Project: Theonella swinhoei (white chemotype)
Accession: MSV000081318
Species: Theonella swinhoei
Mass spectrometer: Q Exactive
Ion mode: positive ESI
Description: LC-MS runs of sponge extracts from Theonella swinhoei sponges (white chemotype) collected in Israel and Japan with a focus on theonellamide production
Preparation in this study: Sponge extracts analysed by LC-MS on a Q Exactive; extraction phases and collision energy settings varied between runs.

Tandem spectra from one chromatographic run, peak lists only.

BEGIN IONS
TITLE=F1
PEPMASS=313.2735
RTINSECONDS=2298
57.0343 31
57.0707 100
69.0706 28
71.0863 86
81.0705 34
83.0862 34
85.1018 51
95.0860 48
97.1017 21
109.1015 28
END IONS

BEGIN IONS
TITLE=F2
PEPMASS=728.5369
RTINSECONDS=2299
157.1223 40
159.1377 10
175.1328 100
176.1363 10
233.1743 39
283.2628 30
284.2651 8
291.2158 10
299.0616 20
355.0695 8
END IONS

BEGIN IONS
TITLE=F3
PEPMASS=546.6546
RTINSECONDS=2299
157.1223 35
169.0262 7
175.1328 100
176.1359 10
233.1746 42
234.1778 6
251.1851 7
263.1266 8
291.2164 6
299.0614 15
END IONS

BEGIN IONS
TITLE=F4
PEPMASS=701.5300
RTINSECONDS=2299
157.1223 35
175.1329 100
227.2003 44
233.1747 44
283.2620 21
285.0091 21
299.0613 83
300.0605 21
355.0697 18
369.1801 15
END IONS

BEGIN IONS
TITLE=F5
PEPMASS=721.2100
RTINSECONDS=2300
157.1223 41
173.1171 7
175.1329 100
176.1364 7
233.1742 37
299.0618 32
309.2782 48
484.4716 16
563.3788 7
704.6025 26
END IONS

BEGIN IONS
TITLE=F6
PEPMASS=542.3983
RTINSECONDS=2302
151.0157 28
157.1223 30
169.0260 38
175.1330 100
213.0520 13
227.2002 77
228.2037 13
233.1752 29
257.0785 13
299.0605 12
END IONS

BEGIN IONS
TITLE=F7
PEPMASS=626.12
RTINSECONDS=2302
133.0860 4
143.1068 3
175.1329 2
227.2005 11
283.2629 100
284.2661 20
299.0617 3
END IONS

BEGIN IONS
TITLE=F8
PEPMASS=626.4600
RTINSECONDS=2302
133.0860 4
143.1067 3
175.1329 3
227.2005 13
283.2630 100
284.2661 20
299.0615 3
END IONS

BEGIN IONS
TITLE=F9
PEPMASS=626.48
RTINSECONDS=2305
133.0861 4
175.1330 3
227.2005 12
283.2629 100
284.2662 20
299.0617 3
END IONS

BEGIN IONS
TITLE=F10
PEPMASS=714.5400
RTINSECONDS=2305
175.1329 6
227.2003 7
281.2472 15
283.2628 100
284.2661 24
299.0616 9
310.1609 10
313.2728 14
325.2737 7
329.1771 12
END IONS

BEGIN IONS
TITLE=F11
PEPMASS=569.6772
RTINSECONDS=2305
157.1222 20
175.1328 61
227.2003 42
233.1747 32
283.2625 32
299.0619 21
340.3207 100
341.3242 27
356.1790 24
468.3826 25
END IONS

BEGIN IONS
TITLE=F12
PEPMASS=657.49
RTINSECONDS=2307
157.1224 37
175.1330 80
227.2005 82
233.1745 36
267.1227 28
299.0615 81
323.1848 27
429.2329 100
430.2370 38
582.2472 38
END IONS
